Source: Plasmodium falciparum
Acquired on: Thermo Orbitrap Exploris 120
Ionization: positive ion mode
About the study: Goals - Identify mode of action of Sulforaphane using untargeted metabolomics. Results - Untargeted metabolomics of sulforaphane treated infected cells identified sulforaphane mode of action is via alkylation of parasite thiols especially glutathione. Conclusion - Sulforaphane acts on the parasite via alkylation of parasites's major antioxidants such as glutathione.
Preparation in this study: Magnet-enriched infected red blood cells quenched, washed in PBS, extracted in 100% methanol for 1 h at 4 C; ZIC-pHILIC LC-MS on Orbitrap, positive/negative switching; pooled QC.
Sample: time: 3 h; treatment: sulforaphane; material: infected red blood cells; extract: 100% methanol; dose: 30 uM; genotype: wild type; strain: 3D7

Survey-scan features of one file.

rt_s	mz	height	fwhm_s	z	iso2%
580	344.091	3.8e6	16	-	-
580	118.123	3.6e6	6	-	-
580	75.502	3.5e6	12	-	-
581	116.071	7.6e7	4	-	-
582	70.065	4.5e6	5	-	-
585	229.155	3.2e6	14	1	-
586	116.071	1.4e8	7	-	-
586	70.065	6.8e6	10	-	-
586	118.123	4.1e6	5	-	-
587	731.240	2.7e6	14	1	-
588	117.074	7.6e6	9	1	-
588	118.086	5.0e6	8	-	-
589	327.159	6.1e6	16	1	5
591	255.101	4.8e6	18	-	-
596	116.071	4.5e7	4	-	-
596	160.133	8.9e6	11	1	-
597	118.123	5.4e6	14	-	-
598	146.118	1.4e7	11	1	-
598	701.494	5.1e6	38	1	-
599	162.112	3.1e7	9	1	1
599	327.130	1.3e7	13	1	1
599	385.129	8.9e6	16	1	4
599	182.081	6.9e6	4	-	-
599	118.123	5.5e6	8	-	-
599	596.217	4.8e6	15	1	-
602	234.077	3.1e6	27	-	-
609	182.081	1.7e7	15	-	-
609	118.123	5.9e6	3	-	-
612	118.123	5.9e6	9	1	-
612	118.086	3.4e6	61	-	-
612	166.053	2.6e6	14	-	-
613	230.114	1.0e7	14	1	-
613	461.272	3.7e6	14	1	-
613	75.502	3.0e6	10	-	-
615	441.201	2.5e6	12	1	-
618	73.791	3.2e6	5	-	-
619	559.158	4.3e6	14	1	-
619	348.070	7.6e6	15	-	-
619	118.123	4.9e6	8	-	-
623	664.117	9.2e7	16	1	5
623	73.791	4.4e6	10	-	-
623	542.069	3.8e6	16	1	5
625	332.562	2.3e7	15	2	-
625	239.139	4.2e6	15	1	-
625	436.746	3.3e6	16	2	-
626	212.095	1.7e8	31	-	-
626	214.091	7.4e6	30	-	-
627	184.073	4.7e6	19	1	-
627	198.124	4.1e6	14	1	-
627	75.502	3.5e6	15	-	-
629	123.055	7.8e6	11	1	-
630	490.251	2.7e6	13	1	-
631	375.224	2.4e6	16	1	-
632	75.502	2.9e6	5	-	-
635	473.120	1.3e7	13	-	-
640	90.091	4.0e6	117	1	-
640	258.110	1.1e8	14	1	1
641	280.092	4.0e6	10	1	-
641	75.502	3.2e6	17	-	-
641	665.101	2.9e6	12	1	6
641	104.071	2.8e6	5	-	-
644	234.077	6.8e6	19	-	-
647	205.068	1.5e7	12	1	-
650	251.070	7.1e6	13	1	5
653	308.091	1.1e8	13	1	4
653	132.065	7.8e6	4	-	-
653	519.179	6.2e6	13	-	-
653	615.175	4.6e6	10	-	-
653	215.618	4.4e6	12	2	-
653	330.073	4.0e6	13	1	6
653	430.230	2.5e6	12	1	-
654	404.214	6.3e6	10	1	-
655	75.502	3.2e6	6	-	-
658	132.066	2.1e7	8	1	-
658	498.402	4.4e6	123	-	-
659	491.157	4.7e6	6	1	-
660	132.077	1.2e8	4	-	-
663	184.067	7.0e6	6	-	-
663	120.065	4.6e6	16	-	-
663	184.065	3.9e6	8	-	-
663	75.502	3.3e6	17	-	-
666	184.073	1.4e9	22	1	1
666	132.077	2.5e8	5	1	-
666	185.071	5.0e6	21	-	-
667	550.206	9.0e6	12	1	5
667	249.108	6.3e6	13	1	-
668	133.080	1.1e7	9	1	-
669	133.074	2.6e6	15	-	-
670	202.078	6.2e6	21	1	-
670	184.063	2.4e6	19	-	-
670	86.096	3.7e6	21	1	-
670	184.082	2.7e6	18	-	-
671	367.139	2.2e8	16	1	2
671	315.143	2.5e7	12	1	-
672	343.165	4.3e6	15	1	-
673	132.077	1.9e8	7	-	-
673	395.161	1.7e7	21	1	2
673	184.068	9.7e6	20	-	-
673	427.106	5.2e6	20	1	-
673	156.077	5.0e6	5	-	-
674	185.076	6.9e7	6	1	1
674	184.069	8.5e6	14	-	-
674	206.055	2.6e6	24	-	-
675	90.055	4.0e6	21	-	-
676	471.159	5.1e6	10	1	9
677	184.079	9.4e6	21	-	-
677	453.149	2.8e6	12	1	9
677	184.084	2.5e6	20	-	-
677	102.055	2.4e6	14	-	-
678	148.060	5.2e7	12	1	1
678	214.084	6.9e6	10	1	-
679	212.095	8.3e7	7	1	4
679	147.076	7.1e7	4	-	-
679	262.051	3.0e7	11	1	4
679	184.076	1.7e7	5	-	-
679	489.115	9.4e6	11	-	-
679	184.080	6.9e6	6	-	-
679	244.166	3.2e6	17	1	-
680	288.093	3.6e7	36	-	-
680	156.077	1.2e7	12	1	-
680	413.162	3.5e6	10	1	-
681	84.044	9.6e6	5	-	-
681	290.089	2.4e6	35	-	-
682	336.048	3.7e6	13	1	10
684	130.050	6.1e7	7	1	1
685	230.096	3.1e7	14	-	-
685	84.044	1.3e7	11	1	-
685	358.164	3.6e6	15	1	-
685	289.097	2.5e6	35	-	-
685	186.106	2.5e6	13	1	-
686	147.076	2.5e8	15	1	1
686	212.095	7.8e7	13	-	-
686	148.080	1.3e7	15	1	-
686	434.162	3.6e6	13	-	-
688	130.050	7.4e7	9	-	-
688	101.071	2.5e6	15	-	-
690	428.179	3.2e6	14	1	-
690	245.113	2.9e7	14	1	1
690	456.201	3.6e6	14	-	-
692	156.077	9.1e6	7	-	-
693	166.089	2.5e6	11	-	-
694	134.045	4.6e6	11	1	-
694	75.502	3.1e6	22	-	-
697	156.077	1.1e7	7	-	-
700	104.071	8.2e6	13	1	-
700	485.199	5.5e6	14	1	4
701	133.061	9.7e6	7	1	-
703	442.186	7.2e6	12	1	4
704	231.098	6.9e7	13	1	1
704	518.184	2.4e6	10	-	-
707	340.259	1.0e8	62	-	-
707	212.095	5.0e7	30	-	-
708	498.402	4.0e6	37	1	5
708	75.502	2.9e6	7	-	-
713	284.172	3.9e6	17	1	-
715	156.077	8.2e6	8	-	-
715	90.091	4.8e6	46	-	-
715	118.086	2.4e6	17	-	-
717	176.103	2.4e6	6	1	-
721	234.077	8.7e6	20	1	4
721	521.163	2.9e6	8	1	8
722	399.145	1.8e7	12	1	5
722	251.629	3.3e6	11	2	-
722	310.075	3.3e6	27	-	-
722	75.502	2.6e6	26	-	-
723	340.761	4.4e7	58	2	-
723	176.103	3.7e6	6	-	-
726	106.050	3.6e6	10	-	-
733	118.086	2.4e6	18	-	-
733	262.907	3.0e6	16	-	-
739	234.077	4.5e6	18	1	5
743	701.494	2.8e7	92	1	9
750	90.091	3.5e6	8	-	-
755	128.953	2.2e7	4	-	-
762	128.953	3.0e7	8	-	-
767	128.953	3.6e7	9	-	-
771	274.910	1.8e7	35	1	-
771	424.865	2.5e6	31	-	-
775	128.953	3.9e7	12	1	-
775	234.918	2.4e7	36	-	-
775	168.946	1.3e7	33	-	-
775	340.882	8.3e6	33	1	-
775	380.875	4.5e6	35	-	-
775	446.846	3.5e6	32	1	-
775	318.900	3.9e6	34	-	-
776	242.642	4.4e6	19	2	-
776	402.883	2.6e6	32	1	-
777	90.091	2.8e6	15	-	-
781	128.953	3.3e7	6	-	-
784	90.091	3.0e6	10	-	-
785	128.954	2.6e7	5	-	-
786	475.325	5.4e7	81	1	-
786	249.157	6.7e6	68	-	-
790	168.946	6.7e6	7	-	-
793	409.231	3.3e6	81	-	-
793	415.224	2.4e6	59	2	-
794	90.091	3.4e6	5	-	-
797	168.946	4.3e6	8	-	-
803	351.251	2.6e7	50	2	-
803	362.242	3.0e6	79	-	-
828	90.091	6.4e6	17	-	-
834	178.144	2.4e6	26	1	-
835	75.502	2.4e6	7	-	-
837	714.643	2.4e6	15	-	-
838	714.726	2.4e6	12	-	-
839	75.502	2.6e6	6	-	-
842	340.259	1.2e8	63	2	-
842	212.095	2.4e7	60	-	-
842	206.152	5.9e6	17	-	-
842	470.370	4.8e6	131	1	-
843	453.344	1.2e8	119	1	3
843	387.249	1.9e7	255	1	-
843	453.845	3.7e6	54	-	-
844	679.512	5.9e7	96	1	9
846	118.086	2.9e6	28	-	-
847	498.402	3.7e6	41	1	-
849	90.091	6.5e6	33	-	-
857	94.930	2.4e6	6	-	-
858	176.875	4.4e6	8	-	-
859	131.118	1.7e7	7	-	-
862	131.118	1.9e7	8	1	-
863	166.089	3.4e6	57	-	-
864	106.086	5.2e6	23	1	-
864	359.238	4.8e6	36	2	-
867	491.300	2.1e7	33	-	-
868	265.131	4.0e6	26	-	-
870	717.468	1.8e7	36	1	8
870	176.875	8.0e6	16	-	-
870	492.303	5.2e6	29	1	8
870	425.205	2.8e6	27	-	-
871	94.930	7.0e6	23	-	-
880	90.091	4.5e6	8	-	-
882	369.250	5.6e6	11	1	2
884	357.250	2.5e7	11	1	1
884	179.128	8.1e6	11	2	-
890	118.086	3.0e6	16	-	-
893	90.091	6.1e6	14	-	-
893	118.086	3.3e6	7	-	-
897	104.107	9.4e6	4	-	-
897	74.096	2.6e6	10	-	-
897	250.051	6.3e6	61	1	6
900	89.071	2.8e6	21	-	-
900	118.086	2.5e6	4	1	-
901	190.163	2.4e6	4	-	-
903	104.107	1.2e8	4	-	-
903	90.091	5.3e6	5	-	-
904	203.150	6.6e6	12	1	-
906	105.110	9.3e6	6	-	-
907	189.160	4.5e7	10	1	-
908	475.326	2.6e6	33	-	-
909	104.107	2.5e8	6	1	-
914	246.181	6.6e6	10	1	-
914	166.089	5.1e6	47	-	-
918	133.097	2.4e6	5	1	-
919	118.086	2.4e6	14	-	-
921	498.402	3.9e6	50	-	-
921	74.096	2.7e6	24	-	-
925	212.095	3.5e7	26	-	-
927	257.933	6.0e6	10	-	-
928	74.096	2.3e6	9	-	-
935	212.095	2.7e7	5	-	-
935	90.091	3.8e6	6	-	-
936	265.112	4.2e6	43	1	5
940	164.128	8.8e6	18	1	-
948	147.113	1.8e7	11	1	-
948	358.201	4.1e6	10	1	1
948	130.086	2.4e6	10	1	-
960	212.095	2.9e7	25	-	-
960	74.096	2.9e6	14	-	-
966	212.095	3.2e7	6	-	-
967	74.096	3.0e6	7	-	-
970	90.091	4.3e6	16	-	-
970	74.096	3.4e6	4	-	-
971	227.175	1.8e7	5	-	-
973	212.095	3.9e7	7	-	-
979	227.175	1.7e7	41	-	-
980	74.096	3.4e6	12	-	-
980	118.086	2.3e6	10	-	-
993	373.233	1.1e7	159	-	-
994	176.122	4.4e6	6	-	-
999	175.119	8.1e7	19	1	-
999	386.207	9.6e6	18	1	5
1002	90.091	6.1e6	7	-	-
1002	74.096	4.1e6	27	1	-
1003	118.086	2.6e6	14	-	-
1006	176.122	4.7e6	10	-	-
1010	90.091	6.4e6	9	1	-
1015	118.086	2.4e6	6	-	-
1020	227.175	1.1e7	10	-	-
1020	118.086	2.4e6	8	-	-
1021	74.096	3.6e6	8	-	-
1023	214.091	4.0e6	42	-	-
1023	171.113	2.3e6	8	-	-
1029	74.096	3.2e6	6	-	-
1029	118.086	2.5e6	6	-	-
1036	227.175	1.2e7	11	-	-
1036	288.093	1.0e7	117	1	7
1036	214.091	4.9e6	13	-	-
1036	74.096	3.2e6	11	-	-
1039	118.086	2.3e6	13	-	-
1042	227.175	1.2e7	6	-	-
1043	214.091	4.8e6	10	-	-
1046	227.175	1.5e7	5	-	-
1048	74.096	3.1e6	7	-	-
1051	118.086	2.4e6	8	-	-
1054	212.095	1.1e8	82	-	-
1054	214.091	5.1e6	12	-	-
1058	213.098	8.4e6	78	-	-
1063	171.113	2.4e6	23	-	-
1067	349.265	4.9e6	12	2	-
1067	339.264	4.8e6	6	-	-
1068	276.196	2.2e7	9	1	1
1068	279.159	5.7e6	6	1	-
1070	75.502	6.8e6	5	-	-
1070	497.337	3.9e6	14	1	7
1070	272.233	3.4e6	16	1	-
1071	340.259	1.7e8	26	2	-
1072	499.405	3.7e6	30	-	-
1072	613.417	3.0e6	33	1	-
1072	209.165	2.9e6	26	-	-
1073	75.502	1.3e7	3	-	-
1073	393.311	3.8e6	22	-	-
1073	343.296	2.4e6	14	1	-
1076	75.613	7.3e6	6	-	-
1077	498.402	1.3e7	31	-	-
1078	75.502	2.1e7	6	-	-
1080	724.570	8.6e6	32	1	12
1085	679.550	4.0e6	13	-	-
1086	75.502	3.5e7	7	-	-
1086	453.327	9.2e6	17	-	-
1088	680.499	4.7e6	18	-	-
1088	203.086	3.0e6	26	-	-
1089	453.343	1.6e9	20	1	4
1089	679.511	8.7e8	24	1	9
1089	470.370	1.1e8	20	1	3
1089	401.265	6.0e7	24	1	3
1089	75.502	4.2e7	15	-	-
1089	696.538	3.8e7	22	1	11
1089	75.613	1.7e7	20	-	-
1089	202.078	9.3e6	27	-	-
1089	475.326	4.7e6	31	-	-
1089	462.349	3.4e6	22	1	-
1089	75.725	3.1e6	21	-	-
1089	628.437	2.7e6	15	-	-
1089	484.386	2.5e6	27	-	-
1090	227.175	2.2e8	38	1	-
1090	453.845	1.6e7	33	-	-
1094	679.473	5.5e6	24	-	-
1094	627.433	4.9e6	24	-	-
1094	905.680	2.8e6	24	-	-
1094	718.538	2.8e6	36	1	-
1095	701.494	8.6e6	33	1	11
1096	209.165	2.4e6	13	-	-
1098	144.982	7.4e6	6	-	-
1099	227.677	2.4e6	29	-	-
1103	233.915	2.2e7	20	1	95
1103	324.846	8.6e6	17	-	-
1103	322.848	6.0e6	17	1	-
1103	146.980	4.8e6	11	-	-
1103	326.844	3.8e6	17	1	13
1103	746.570	2.4e6	45	1	-
1107	760.585	1.1e7	39	1	-
1107	813.685	8.2e6	72	-	-
1107	237.911	4.2e6	20	-	-
1108	734.570	2.5e6	46	1	-
1109	788.617	8.8e6	63	1	13
1109	814.688	4.1e6	72	-	-
1110	144.982	1.1e7	22	1	44
1110	787.669	3.3e6	76	-	-
1120	90.091	2.6e6	64	-	-
1122	762.602	2.4e6	65	-	-
1129	144.982	5.5e6	5	-	-
1133	75.502	2.9e6	14	-	-
1137	144.982	4.9e6	6	-	-
1153	75.502	3.1e6	6	-	-
1157	81.045	3.2e6	54	-	-
1158	144.982	3.4e6	5	-	-
1163	144.982	3.4e6	6	-	-
1168	144.982	3.6e6	6	-	-
1174	75.502	3.4e6	21	-	-
1177	144.982	3.1e6	16	-	-
1193	75.502	3.5e6	8	-	-
1193	144.982	2.7e6	7	-	-
1194	81.045	3.2e6	40	-	-
1206	75.502	3.5e6	6	-	-
1211	75.502	3.5e6	13	-	-
1211	144.982	3.0e6	34	-	-
1213	81.045	3.5e6	28	-	-
1240	75.502	3.3e6	5	-	-
1241	144.982	2.6e6	6	-	-
1245	75.502	3.3e6	5	-	-
1248	144.982	2.8e6	16	-	-
1249	162.149	2.7e6	20	-	-
